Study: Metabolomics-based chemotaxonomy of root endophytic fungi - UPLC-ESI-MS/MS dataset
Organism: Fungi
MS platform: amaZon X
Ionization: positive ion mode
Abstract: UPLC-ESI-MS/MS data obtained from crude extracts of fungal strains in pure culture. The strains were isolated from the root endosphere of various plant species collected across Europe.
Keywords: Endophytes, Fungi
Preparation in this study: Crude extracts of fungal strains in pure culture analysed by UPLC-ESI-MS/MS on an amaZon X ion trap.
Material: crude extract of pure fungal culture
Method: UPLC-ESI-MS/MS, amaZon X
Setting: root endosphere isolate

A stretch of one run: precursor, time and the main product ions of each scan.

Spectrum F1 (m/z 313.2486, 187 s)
109.0652:46.3
111.0536:23.1
121.0932:35.9
123.1244:21.6
151.1096:25.5
176.9730:32.3
188.0198:100.0
211.0219:27.6
221.1745:19.4
250.9522:28.0
253.2340:19.6
267.2301:60.9
270.1345:18.0
272.2402:17.3
277.1155:29.3
290.0235:30.5
294.0076:26.3
296.1072:33.6

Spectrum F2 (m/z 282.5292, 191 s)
111.0950:17.0
149.0342:36.8
153.1641:14.5
153.8833:13.8
165.1468:25.7
167.1003:14.4
177.1518:13.5
185.0990:19.3
191.1421:25.2
197.1024:16.6
245.0953:13.1
246.1130:15.3
247.2134:100.0
248.2914:29.4
263.2219:50.5
265.1119:98.7
265.3293:17.3
266.2772:26.0

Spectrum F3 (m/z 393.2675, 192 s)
148.9591:41.6
181.0218:18.4
211.0457:18.8
213.2032:18.5
226.0059:24.4
251.1250:49.3
265.0785:19.7
268.0889:100.0
269.1338:55.0
279.0361:18.8
310.2120:25.3
323.2057:31.9
335.1761:54.3
352.0262:23.5
374.0517:19.9
375.9788:17.4
376.2737:32.3
377.2458:33.4

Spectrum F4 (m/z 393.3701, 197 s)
148.9543:28.0
165.1781:12.1
180.0040:16.6
197.0844:17.0
235.0216:13.5
267.1183:22.8
268.1215:100.0
269.0956:32.9
309.1224:14.3
332.9261:16.6
335.0592:56.8
336.1479:12.9
349.3284:19.7
365.0267:14.0
369.8924:16.7
375.1540:40.0
376.1839:19.8
377.2645:29.3

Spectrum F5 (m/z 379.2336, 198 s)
171.1125:20.1
173.0846:15.0
203.0921:28.4
252.1007:20.1
267.1319:18.6
293.0602:19.0
295.1906:16.6
309.3674:15.6
320.0848:19.7
332.0370:18.2
334.0852:100.0
337.0110:18.4
339.1218:19.4
347.1362:41.9
356.4333:17.9
359.1642:20.7
360.2678:18.2
361.0652:17.5

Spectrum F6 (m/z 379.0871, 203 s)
157.0746:43.7
203.0701:36.5
213.0878:25.1
217.2402:28.7
290.0051:20.0
291.1889:29.1
296.1392:28.8
303.1155:21.5
320.0382:31.6
321.2092:25.1
332.2350:35.9
334.1188:100.0
347.1225:34.6
359.1218:21.6
359.9476:35.4
361.1540:98.6
362.7406:20.9
363.2007:37.4

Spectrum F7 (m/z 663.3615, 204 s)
334.0255:13.6
335.1482:12.0
495.2945:41.3
551.2929:97.8
552.2040:56.2
556.9883:11.5
572.7983:11.9
600.8328:12.0
607.2462:100.0
607.4282:35.5
608.3033:16.0
616.0933:11.7
629.1797:20.1
631.8038:12.1
641.2550:15.8
644.0977:12.6
645.0010:11.6
646.0694:18.0

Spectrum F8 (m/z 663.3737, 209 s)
334.1506:19.9
496.1719:29.8
513.0264:13.6
522.0531:13.3
551.2986:68.8
552.3528:42.3
604.0695:14.1
607.2650:100.0
608.2433:34.4
612.7911:15.0
623.1743:14.8
644.3348:26.6
644.8624:15.6
645.3511:11.1
645.8259:11.3
647.3917:20.6
658.8355:12.9
661.8656:11.1

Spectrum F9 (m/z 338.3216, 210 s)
125.0530:18.0
149.0226:28.9
177.1786:23.7
180.1778:23.4
184.0275:19.0
219.1217:22.9
222.1253:44.1
240.9793:16.0
279.1503:16.5
291.9594:25.5
302.1085:17.8
303.2171:18.1
317.2417:23.1
319.1080:73.8
319.9836:100.0
321.1932:80.0
322.1042:44.6
322.3730:21.9

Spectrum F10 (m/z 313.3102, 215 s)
111.1420:27.2
135.1158:23.4
177.0750:23.3
197.0529:23.6
205.0217:25.5
209.0218:36.3
211.9909:25.6
227.1782:22.9
253.0949:31.7
257.1909:25.6
267.0925:42.3
268.2406:24.4
276.9971:32.5
278.2400:21.9
294.1814:31.8
295.1185:51.3
295.3444:22.7
296.2655:100.0

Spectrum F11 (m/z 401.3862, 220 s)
133.0708:91.8
145.0910:99.0
177.0815:87.8
183.9804:37.5
188.9812:100.0
195.0432:48.4
214.9177:42.7
221.1888:65.0
251.0664:57.0
267.0860:35.8
311.2116:37.0
313.0735:73.7
330.0001:43.0
357.1490:59.1
378.1784:46.4
383.1190:40.7
383.8988:68.7
384.0912:59.0

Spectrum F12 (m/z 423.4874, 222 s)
246.0532:67.9
307.9925:52.1
311.9395:100.0
333.1208:50.9
363.2365:59.3
363.9310:73.6
369.8078:70.3
375.0845:62.0
376.1429:67.6
394.0219:57.5
396.3961:56.7
403.7932:85.5
404.1537:77.6
404.4095:71.9
404.7073:56.8
405.9256:81.4
408.2096:85.3
412.7722:85.9
